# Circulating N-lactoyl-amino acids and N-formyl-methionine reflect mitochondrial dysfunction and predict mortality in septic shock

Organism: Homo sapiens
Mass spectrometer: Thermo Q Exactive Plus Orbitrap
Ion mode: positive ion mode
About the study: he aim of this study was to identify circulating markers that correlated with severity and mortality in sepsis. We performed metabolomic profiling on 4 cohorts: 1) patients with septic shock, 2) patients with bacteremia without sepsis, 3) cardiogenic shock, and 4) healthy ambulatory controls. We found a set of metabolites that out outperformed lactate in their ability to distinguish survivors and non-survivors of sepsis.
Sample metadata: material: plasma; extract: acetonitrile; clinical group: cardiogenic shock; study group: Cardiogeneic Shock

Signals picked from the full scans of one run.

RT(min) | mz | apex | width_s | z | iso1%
2.47 | 885.900 | 8.2e4 | 19 | - | -
2.47 | 886.571 | 8.2e4 | 14 | - | -
2.51 | 476.348 | 8.3e4 | 7 | - | -
2.53 | 183.053 | 1.1e5 | 9 | - | -
2.55 | 167.079 | 1.5e6 | 11 | 1 | 6
2.55 | 829.440 | 1.2e5 | 9 | 1 | 31
2.55 | 785.414 | 1.1e5 | 7 | 1 | 40
2.55 | 741.388 | 8.9e4 | 7 | 1 | 31
2.57 | 172.040 | 1.7e6 | 4 | - | -
2.57 | 162.986 | 8.9e4 | 10 | - | -
2.57 | 873.466 | 8.2e4 | 9 | 1 | 45
2.59 | 302.233 | 6.8e5 | 22 | - | -
2.59 | 336.217 | 1.9e5 | 21 | 1 | 22
2.59 | 356.243 | 1.5e5 | 36 | - | -
2.61 | 312.217 | 8.7e5 | 21 | 1 | 18
2.61 | 140.082 | 8.3e5 | 12 | 1 | 7
2.61 | 102.066 | 6.8e5 | 11 | 1 | 4
2.61 | 122.069 | 8.4e4 | 9 | - | -
2.61 | 95.060 | 7.5e4 | 11 | - | -
2.63 | 86.060 | 1.4e6 | 20 | 1 | 5
2.63 | 188.014 | 2.2e5 | 11 | - | -
2.63 | 208.154 | 9.5e4 | 11 | - | -
2.65 | 150.058 | 1.3e6 | 12 | - | -
2.65 | 113.071 | 1.3e5 | 11 | - | -
2.65 | 330.227 | 1.3e5 | 22 | - | -
2.67 | 180.088 | 1.3e5 | 12 | - | -
2.67 | 90.037 | 1.1e5 | 12 | - | -
2.67 | 208.111 | 9.8e4 | 11 | - | -
2.67 | 132.048 | 9.7e4 | 11 | - | -
2.69 | 167.093 | 8.1e5 | 13 | 1 | 9
2.69 | 300.217 | 5.6e5 | 22 | 1 | 18
2.69 | 116.071 | 4.4e5 | 13 | - | -
2.69 | 370.150 | 1.2e5 | 29 | - | -
2.69 | 211.119 | 1.0e5 | 12 | - | -
2.69 | 107.967 | 9.8e4 | 17 | - | -
2.69 | 198.149 | 8.4e4 | 19 | - | -
2.71 | 85.028 | 1.2e5 | 11 | - | -
2.71 | 139.050 | 9.8e4 | 12 | - | -
2.73 | 267.077 | 2.0e5 | 12 | - | -
2.73 | 245.096 | 1.6e5 | 12 | - | -
2.75 | 142.061 | 6.6e5 | 12 | 1 | 5
2.75 | 598.371 | 9.5e4 | 21 | 2 | 59
2.77 | 204.134 | 3.7e5 | 11 | - | -
2.77 | 168.063 | 1.6e5 | 9 | - | -
2.77 | 128.954 | 1.0e5 | 12 | - | -
2.77 | 745.224 | 8.1e4 | 21 | 1 | 52
2.77 | 733.966 | 8.1e4 | 9 | 2 | 99
2.77 | 494.285 | 7.6e4 | 23 | - | -
2.82 | 146.081 | 1.8e6 | 12 | 1 | 6
2.82 | 358.259 | 4.8e5 | 29 | - | -
2.82 | 235.119 | 4.2e5 | 15 | 1 | 14
2.82 | 218.115 | 2.2e5 | 10 | - | -
2.82 | 212.103 | 1.6e5 | 11 | - | -
2.82 | 85.028 | 1.6e5 | 13 | - | -
2.84 | 271.165 | 3.2e5 | 25 | - | -
2.84 | 167.074 | 1.0e5 | 10 | - | -
2.84 | 291.253 | 1.0e5 | 17 | - | -
2.86 | 234.085 | 1.8e5 | 10 | - | -
2.86 | 248.168 | 9.3e4 | 19 | - | -
2.86 | 137.046 | 8.7e4 | 12 | - | -
2.88 | 408.251 | 2.6e5 | 15 | 2 | 37
2.88 | 105.066 | 1.3e5 | 8 | - | -
2.88 | 421.750 | 1.3e5 | 18 | - | -
2.88 | 256.300 | 1.2e5 | 54 | - | -
2.88 | 132.987 | 1.1e5 | 10 | - | -
2.88 | 267.170 | 9.3e4 | 22 | - | -
2.88 | 183.074 | 8.4e4 | 8 | - | -
2.90 | 293.147 | 3.4e5 | 19 | - | -
2.90 | 512.335 | 3.3e5 | 27 | 1 | 34
2.90 | 466.279 | 2.0e5 | 17 | - | -
2.90 | 198.062 | 1.9e5 | 11 | - | -
2.90 | 475.795 | 1.4e5 | 13 | - | -
2.90 | 361.278 | 1.3e5 | 7 | - | -
2.90 | 419.062 | 1.3e5 | 15 | - | -
2.90 | 488.277 | 1.3e5 | 14 | - | -
2.90 | 842.495 | 1.2e5 | 13 | - | -
2.90 | 174.055 | 1.2e5 | 14 | - | -
2.90 | 359.262 | 1.2e5 | 27 | - | -
2.90 | 310.085 | 1.2e5 | 17 | - | -
2.90 | 734.218 | 1.1e5 | 19 | - | -
2.90 | 225.033 | 1.1e5 | 19 | - | -
2.90 | 533.323 | 9.6e4 | 19 | - | -
2.90 | 620.383 | 8.8e4 | 22 | - | -
2.90 | 162.058 | 8.7e4 | 18 | - | -
2.90 | 754.443 | 8.2e4 | 12 | - | -
2.90 | 798.468 | 7.9e4 | 16 | - | -
2.90 | 139.087 | 7.9e4 | 18 | - | -
2.92 | 171.149 | 1.4e6 | 9 | 1 | 11
2.92 | 137.071 | 6.1e5 | 25 | - | -
2.92 | 472.303 | 6.0e5 | 14 | 1 | 28
2.92 | 190.050 | 4.4e5 | 22 | - | -
2.92 | 202.047 | 3.3e5 | 14 | - | -
2.92 | 443.764 | 2.9e5 | 14 | 2 | 42
2.92 | 372.165 | 2.5e5 | 20 | 1 | 24
2.92 | 143.082 | 2.2e5 | 12 | - | -
2.92 | 522.077 | 2.1e5 | 12 | 1 | 24
2.92 | 585.269 | 1.5e5 | 20 | - | -
2.92 | 336.120 | 1.0e5 | 5 | - | -
2.92 | 572.289 | 9.9e4 | 17 | - | -
2.93 | 180.138 | 1.1e6 | 24 | 1 | 11
